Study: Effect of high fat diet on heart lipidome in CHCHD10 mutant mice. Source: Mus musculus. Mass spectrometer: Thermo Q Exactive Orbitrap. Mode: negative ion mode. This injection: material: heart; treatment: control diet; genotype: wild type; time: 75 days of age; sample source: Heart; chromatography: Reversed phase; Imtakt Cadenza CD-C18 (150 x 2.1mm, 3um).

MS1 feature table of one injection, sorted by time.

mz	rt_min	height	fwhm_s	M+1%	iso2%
1579.1474	16.34	1.7e5	13	97	-
1467.1244	16.34	1.6e5	5	91	-
634.8811	16.34	1.2e5	8	-	-
945.5104	16.34	1.2e5	9	-	-
732.4967	16.34	1.0e5	5	-	-
297.1525	16.34	9.8e4	16	-	-
895.4966	16.34	9.2e4	9	-	-
1566.9653	16.34	8.9e4	22	-	-
848.5814	16.34	6.8e4	7	-	-
899.5158	16.36	9.9e4	7	-	-
892.4892	16.38	2.1e5	12	-	-
738.5408	16.40	5.4e5	12	-	-
860.5447	16.41	5.1e5	10	-	-
1559.0786	16.41	4.6e5	8	92	52
924.4976	16.41	3.5e5	9	60	-
919.5059	16.41	2.3e5	6	-	-
920.5094	16.41	2.3e5	6	-	-
751.5766	16.41	2.2e5	12	-	-
720.4970	16.41	2.0e5	12	-	-
934.4549	16.41	1.8e5	5	-	-
1266.9832	16.41	1.5e5	17	-	-
918.4795	16.43	5.0e5	8	-	-
902.5166	16.43	3.6e5	9	50	-
872.4862	16.43	2.6e5	9	53	-
694.9943	16.43	2.1e5	29	-	-
932.4994	16.43	1.7e5	5	-	-
346.0553	16.43	1.3e5	5	-	-
893.4951	16.43	7.9e4	14	-	-
1165.9889	16.45	2.5e5	17	-	-
208.6348	16.47	5.6e5	10	-	-
311.1684	16.47	3.4e5	14	-	-
231.9313	16.47	2.7e5	22	-	-
936.4529	16.47	2.7e5	7	-	-
208.8855	16.47	2.4e5	10	-	-
833.8881	16.47	2.3e5	10	-	-
208.7601	16.47	1.4e5	10	-	-
979.4532	16.49	4.2e5	10	49	-
1572.1672	16.49	3.3e5	6	117	74
791.5407	16.49	2.6e5	5	-	-
722.6142	16.49	2.0e5	6	-	-
